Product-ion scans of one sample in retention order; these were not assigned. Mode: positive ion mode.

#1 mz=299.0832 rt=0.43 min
mz:107.0716; i:8
mz:115.0813; i:7
mz:121.0828; i:6
mz:134.0512; i:7
mz:136.0608; i:100
mz:137.0459; i:8
mz:137.0651; i:11
mz:143.0781; i:6
mz:148.0512; i:6
mz:152.0567; i:12
mz:153.0509; i:6
mz:166.0696; i:7
mz:166.1028; i:7
mz:167.0775; i:11
mz:169.9881; i:7
mz:193.0873; i:7
mz:199.1063; i:7
mz:220.8788; i:9
mz:227.9168; i:7
mz:238.0888; i:6
mz:257.2450; i:8
mz:284.9270; i:7

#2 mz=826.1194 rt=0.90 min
mz:132.9884; i:6
mz:146.0601; i:12
mz:175.0356; i:6
mz:188.0720; i:26
mz:205.0999; i:10
mz:249.0570; i:8
mz:382.1453; i:7
mz:425.4483; i:7
mz:431.1036; i:7
mz:455.9861; i:6
mz:553.9608; i:6
mz:600.0331; i:6
mz:602.0737; i:6
mz:606.0120; i:6
mz:622.0308; i:100
mz:622.9804; i:8
mz:623.0369; i:9
mz:644.0101; i:7
mz:654.0694; i:6
mz:690.6423; i:7
mz:717.6428; i:7
mz:729.9737; i:6

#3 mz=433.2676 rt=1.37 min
mz:86.0983; i:16
mz:127.1276; i:7
mz:128.1063; i:8
mz:148.0042; i:5
mz:159.1122; i:6
mz:173.1290; i:100
mz:174.1316; i:10
mz:181.0950; i:6
mz:191.0455; i:5
mz:201.1237; i:8
mz:223.0961; i:5
mz:233.1511; i:21
mz:245.0716; i:5
mz:246.0242; i:5
mz:258.9557; i:5
mz:296.1934; i:5
mz:298.1090; i:5
mz:302.9947; i:5
mz:355.1414; i:6
mz:402.9235; i:5

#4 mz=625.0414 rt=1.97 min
mz:331.9555; i:3
mz:393.9709; i:3
mz:455.9863; i:3
mz:475.9907; i:3
mz:477.9888; i:6
mz:540.0071; i:13
mz:541.0101; i:3
mz:558.0175; i:5
mz:622.0300; i:100
mz:623.0320; i:32

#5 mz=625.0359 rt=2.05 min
mz:331.9522; i:2
mz:393.9700; i:3
mz:413.9769; i:3
mz:415.9729; i:2
mz:455.9862; i:3
mz:475.9958; i:3
mz:477.9901; i:6
mz:540.0055; i:13
mz:541.0072; i:3
mz:558.0152; i:4
mz:622.0284; i:100
mz:623.0316; i:35

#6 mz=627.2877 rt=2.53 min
mz:129.0687; i:6
mz:171.0001; i:8
mz:184.0769; i:7
mz:199.1814; i:7
mz:209.1087; i:10
mz:244.0939; i:10
mz:316.0839; i:7
mz:354.1694; i:6
mz:367.1057; i:8
mz:407.0978; i:6
mz:415.1491; i:18
mz:415.1982; i:7
mz:415.9738; i:9
mz:416.2147; i:7
mz:426.1843; i:6
mz:432.1776; i:8
mz:497.6946; i:6
mz:542.0207; i:13
mz:547.1496; i:7
mz:623.2306; i:7
mz:624.0323; i:100
mz:625.0298; i:20

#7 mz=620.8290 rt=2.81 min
mz:125.9931; i:4
mz:269.9343; i:5
mz:287.9478; i:4
mz:289.9464; i:5
mz:291.9399; i:4
mz:331.9541; i:13
mz:351.9580; i:7
mz:353.9536; i:5
mz:373.9662; i:4
mz:393.9702; i:21
mz:411.9826; i:4
mz:413.9774; i:13
mz:415.9705; i:14
mz:455.9876; i:18
mz:457.9826; i:6
mz:475.9934; i:21
mz:477.9886; i:32
mz:478.9878; i:4
mz:540.0059; i:100
mz:541.0048; i:11
mz:558.0167; i:34
mz:559.0194; i:4

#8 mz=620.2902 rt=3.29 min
mz:125.9910; i:4
mz:136.0775; i:4
mz:269.9397; i:4
mz:289.9461; i:7
mz:290.9263; i:5
mz:291.9374; i:4
mz:329.9625; i:4
mz:331.9526; i:10
mz:333.9496; i:5
mz:351.9615; i:10
mz:393.9713; i:22
mz:413.9745; i:16
mz:415.9717; i:13
mz:455.9870; i:20
mz:457.9830; i:5
mz:475.9928; i:23
mz:477.9903; i:43
mz:478.9894; i:4
mz:540.0049; i:100
mz:541.0084; i:8
mz:558.0162; i:33
mz:559.0193; i:4

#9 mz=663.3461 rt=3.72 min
mz:110.0685; i:7
mz:129.1030; i:7
mz:136.0740; i:16
mz:159.0848; i:6
mz:159.1129; i:5
mz:171.1464; i:11
mz:175.1167; i:5
mz:177.1293; i:6
mz:182.1216; i:5
mz:199.1418; i:6
mz:209.1340; i:5
mz:233.1280; i:6
mz:242.1132; i:8
mz:286.1252; i:6
mz:302.1493; i:100
mz:303.1532; i:10
mz:340.1459; i:6
mz:441.1160; i:7
mz:465.2122; i:25
mz:466.2233; i:12
mz:622.0287; i:11
mz:626.8282; i:5

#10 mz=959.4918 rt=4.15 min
mz:84.0803; i:11
mz:110.0684; i:10
mz:129.1028; i:16
mz:159.0907; i:25
mz:169.0995; i:9
mz:186.0855; i:15
mz:199.0714; i:10
mz:201.0841; i:10
mz:212.1489; i:10
mz:214.1144; i:8
mz:244.1230; i:9
mz:294.1521; i:9
mz:357.1983; i:9
mz:407.2544; i:9
mz:414.1976; i:8
mz:499.3083; i:9
mz:725.8721; i:9
mz:836.4155; i:9
mz:939.5184; i:10
mz:943.5168; i:8
mz:953.1429; i:12
mz:959.4901; i:100

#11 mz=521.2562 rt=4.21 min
mz:111.0771; i:7
mz:149.1300; i:7
mz:172.0443; i:6
mz:180.1011; i:12
mz:215.1056; i:6
mz:243.0867; i:55
mz:244.0892; i:6
mz:245.0987; i:6
mz:250.1632; i:6
mz:257.1087; i:7
mz:274.9526; i:5
mz:282.2092; i:5
mz:301.0091; i:8
mz:315.8343; i:6
mz:342.1827; i:7
mz:364.1564; i:6
mz:378.1539; i:100
mz:379.1602; i:18
mz:420.0851; i:7
mz:514.2918; i:6
mz:519.3461; i:8
mz:521.2531; i:8

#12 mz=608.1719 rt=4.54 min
mz:115.0460; i:1
mz:154.0489; i:1
mz:180.1021; i:8
mz:181.1074; i:1
mz:225.0918; i:1
mz:303.1741; i:3
mz:490.1523; i:2
mz:492.1288; i:2
mz:493.1338; i:1
mz:505.1310; i:2
mz:506.1328; i:1
mz:533.1277; i:2
mz:548.1639; i:2
mz:549.1573; i:19
mz:550.1605; i:13
mz:551.1665; i:2
mz:557.3129; i:1
mz:565.1533; i:2
mz:591.1687; i:1
mz:591.2751; i:2
mz:606.1807; i:7
mz:608.1708; i:100

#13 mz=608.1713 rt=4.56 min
mz:129.1042; i:2
mz:140.0713; i:1
mz:180.1009; i:8
mz:303.1714; i:2
mz:370.1957; i:1
mz:482.2276; i:1
mz:492.1245; i:3
mz:505.1245; i:3
mz:515.1171; i:1
mz:520.1173; i:1
mz:521.1110; i:2
mz:533.1310; i:3
mz:534.1262; i:2
mz:547.1614; i:2
mz:548.1616; i:1
mz:549.1597; i:29
mz:550.1588; i:13
mz:551.1675; i:3
mz:565.1520; i:2
mz:591.2991; i:2
mz:606.1762; i:8
mz:608.1701; i:100

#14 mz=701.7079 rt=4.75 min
mz:87.0542; i:21
mz:98.0585; i:18
mz:110.0703; i:42
mz:120.0804; i:66
mz:129.1010; i:22
mz:143.0820; i:100
mz:183.1457; i:15
mz:186.1221; i:32
mz:191.0843; i:38
mz:211.1420; i:23
mz:217.1332; i:29
mz:233.1640; i:14
mz:261.1550; i:19
mz:284.1657; i:18
mz:285.1774; i:14
mz:433.2364; i:19
mz:446.2487; i:16
mz:474.2706; i:15
mz:481.7657; i:21
mz:482.2679; i:55
mz:541.2894; i:15
mz:660.8708; i:17

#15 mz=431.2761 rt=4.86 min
mz:84.0818; i:6
mz:95.0855; i:6
mz:107.0486; i:6
mz:123.0868; i:7
mz:147.1182; i:7
mz:155.0795; i:6
mz:172.1172; i:7
mz:173.1006; i:5
mz:173.1319; i:12
mz:199.1535; i:5
mz:213.0835; i:8
mz:227.1472; i:6
mz:235.0773; i:6
mz:247.1732; i:6
mz:253.1900; i:8
mz:255.2180; i:6
mz:278.0735; i:7
mz:300.1297; i:6
mz:355.2581; i:5
mz:367.6748; i:7
mz:395.3860; i:6
mz:431.2746; i:100

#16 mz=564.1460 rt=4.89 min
mz:129.1035; i:1
mz:446.1168; i:3
mz:447.1228; i:2
mz:503.1370; i:2
mz:505.1330; i:50
mz:506.1361; i:13
mz:507.1380; i:3
mz:562.1467; i:5
mz:564.1459; i:100

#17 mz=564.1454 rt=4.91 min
mz:446.1189; i:5
mz:503.1353; i:3
mz:505.1312; i:61
mz:506.1359; i:19
mz:507.1371; i:3
mz:562.1512; i:5
mz:564.1458; i:100

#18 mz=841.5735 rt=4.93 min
mz:110.0705; i:57
mz:120.0777; i:24
mz:129.1004; i:44
mz:185.1276; i:71
mz:187.1459; i:22
mz:199.1465; i:22
mz:201.1195; i:18
mz:215.1397; i:31
mz:231.1733; i:19
mz:282.1818; i:23
mz:284.1978; i:97
mz:285.1999; i:27
mz:298.2138; i:28
mz:355.2643; i:19
mz:381.2498; i:27
mz:383.2650; i:28
mz:398.2812; i:21
mz:466.2953; i:19
mz:480.3212; i:26
mz:579.3828; i:35
mz:597.3965; i:27
mz:841.5790; i:100

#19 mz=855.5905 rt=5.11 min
mz:86.0993; i:13
mz:120.0812; i:23
mz:129.1018; i:32
mz:185.1286; i:21
mz:201.1351; i:13
mz:215.1383; i:39
mz:227.1709; i:16
mz:245.1828; i:51
mz:253.1972; i:13
mz:298.2118; i:100
mz:299.2124; i:14
mz:314.2068; i:13
mz:326.1693; i:15
mz:369.2887; i:20
mz:381.2474; i:21
mz:397.2826; i:38
mz:494.3317; i:29
mz:498.3279; i:14
mz:611.4141; i:32
mz:706.4960; i:13
mz:724.4903; i:19
mz:855.5991; i:65

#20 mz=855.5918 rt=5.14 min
mz:129.1018; i:17
mz:157.1315; i:14
mz:185.1268; i:44
mz:187.1434; i:12
mz:197.1270; i:15
mz:215.1375; i:18
mz:245.1861; i:19
mz:284.1975; i:73
mz:285.1994; i:20
mz:298.2103; i:14
mz:310.2133; i:14
mz:328.2256; i:19
mz:369.2880; i:16
mz:381.2488; i:24
mz:397.2832; i:43
mz:399.2570; i:14
mz:480.3179; i:36
mz:498.3273; i:25
mz:593.4010; i:23
mz:611.4183; i:31
mz:724.4861; i:16
mz:855.5901; i:100

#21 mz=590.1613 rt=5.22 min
mz:472.1325; i:3
mz:529.1494; i:3
mz:530.1466; i:1
mz:531.1472; i:46
mz:532.1500; i:16
mz:533.1562; i:3
mz:588.1638; i:6
mz:590.1608; i:100

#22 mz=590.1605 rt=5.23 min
mz:472.1326; i:5
mz:473.1410; i:1
mz:529.1538; i:3
mz:530.1555; i:1
mz:531.1463; i:55
mz:532.1511; i:20
mz:533.1558; i:4
mz:588.1683; i:5
mz:590.1602; i:100

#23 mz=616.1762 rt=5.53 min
mz:498.1501; i:1
mz:543.1528; i:1
mz:544.1573; i:1
mz:555.1750; i:2
mz:557.1644; i:40
mz:558.1679; i:13
mz:559.1683; i:2
mz:595.2565; i:1
mz:614.1790; i:8
mz:616.1757; i:100

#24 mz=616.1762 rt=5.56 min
mz:498.1492; i:3
mz:543.1516; i:1
mz:555.1688; i:3
mz:556.1686; i:1
mz:557.1630; i:43
mz:558.1677; i:15
mz:559.1690; i:3
mz:614.1802; i:6
mz:616.1761; i:100

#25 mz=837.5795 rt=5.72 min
mz:120.0803; i:15
mz:129.0982; i:10
mz:157.1313; i:10
mz:185.1269; i:33
mz:186.1305; i:9
mz:199.1828; i:13
mz:245.1867; i:11
mz:284.1985; i:43
mz:285.1990; i:8
mz:296.1958; i:20
mz:298.2131; i:40
mz:310.2094; i:9
mz:352.2603; i:10
mz:367.2346; i:11
mz:381.2487; i:14
mz:397.2787; i:19
mz:480.3115; i:17
mz:540.3762; i:12
mz:554.3886; i:21
mz:593.4009; i:12
mz:653.4606; i:29
mz:837.5812; i:100

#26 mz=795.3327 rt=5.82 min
mz:121.0856; i:9
mz:129.1005; i:8
mz:136.0719; i:4
mz:159.0902; i:5
mz:227.0962; i:5
mz:229.1233; i:6
mz:262.1228; i:5
mz:272.1748; i:6
mz:286.1701; i:5
mz:332.1920; i:5
mz:335.2181; i:100
mz:336.2261; i:21
mz:337.1042; i:12
mz:363.2396; i:5
mz:376.1554; i:6
mz:379.1726; i:6
mz:409.1621; i:42
mz:410.1660; i:14
mz:483.3731; i:5
mz:633.6291; i:5
mz:633.6928; i:4
mz:723.1666; i:7

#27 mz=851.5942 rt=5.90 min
mz:86.0974; i:8
mz:129.1051; i:10
mz:157.1342; i:11
mz:185.1272; i:36
mz:199.1802; i:9
mz:227.1758; i:16
mz:268.1640; i:8
mz:298.2119; i:63
mz:299.2216; i:12
mz:310.2123; i:20
mz:381.2493; i:7
mz:411.2956; i:13
mz:423.2961; i:12
mz:441.3091; i:10
mz:494.3317; i:9
mz:554.3891; i:28
mz:555.3912; i:7
mz:607.4128; i:11
mz:667.4707; i:25
mz:668.4764; i:8
mz:780.5534; i:8
mz:851.5952; i:100

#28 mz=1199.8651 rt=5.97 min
mz:415.2819; i:100
mz:416.2852; i:25
mz:417.2871; i:3
mz:433.2922; i:25
mz:434.2946; i:6
mz:807.5731; i:18
mz:808.5776; i:9
mz:809.5802; i:2

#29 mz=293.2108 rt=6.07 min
mz:81.0359; i:8
mz:107.0478; i:16
mz:107.0701; i:6
mz:119.0839; i:8
mz:120.8905; i:7
mz:121.0973; i:6
mz:129.1323; i:7
mz:135.0558; i:6
mz:147.1165; i:13
mz:149.0581; i:6
mz:152.1040; i:6
mz:164.1203; i:11
mz:165.1300; i:6
mz:173.9240; i:8
mz:193.0365; i:7
mz:193.0841; i:7
mz:210.9244; i:6
mz:215.1471; i:8
mz:218.1206; i:6
mz:239.8766; i:8
mz:281.2221; i:7
mz:293.2126; i:100

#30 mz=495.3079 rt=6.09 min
mz:110.0721; i:5
mz:125.0006; i:6
mz:135.1142; i:8
mz:137.0988; i:4
mz:162.1600; i:5
mz:164.0779; i:4
mz:184.0742; i:20
mz:188.9127; i:5
mz:189.0959; i:4
mz:203.1070; i:5
mz:271.0395; i:7
mz:309.0807; i:5
mz:311.2582; i:4
mz:327.1777; i:5
mz:353.2080; i:5
mz:366.1746; i:4
mz:421.1053; i:4
mz:435.1613; i:5
mz:441.3303; i:5
mz:446.5004; i:5
mz:479.3188; i:5
mz:495.3102; i:100

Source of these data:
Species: Mus musculus
Instrument: impact
Study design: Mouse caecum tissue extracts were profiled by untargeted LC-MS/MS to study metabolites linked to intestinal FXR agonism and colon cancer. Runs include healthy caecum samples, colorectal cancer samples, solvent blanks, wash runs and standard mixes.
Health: healthy
Extract: methanol-water (1:1)
Material: caecum tissue
Method: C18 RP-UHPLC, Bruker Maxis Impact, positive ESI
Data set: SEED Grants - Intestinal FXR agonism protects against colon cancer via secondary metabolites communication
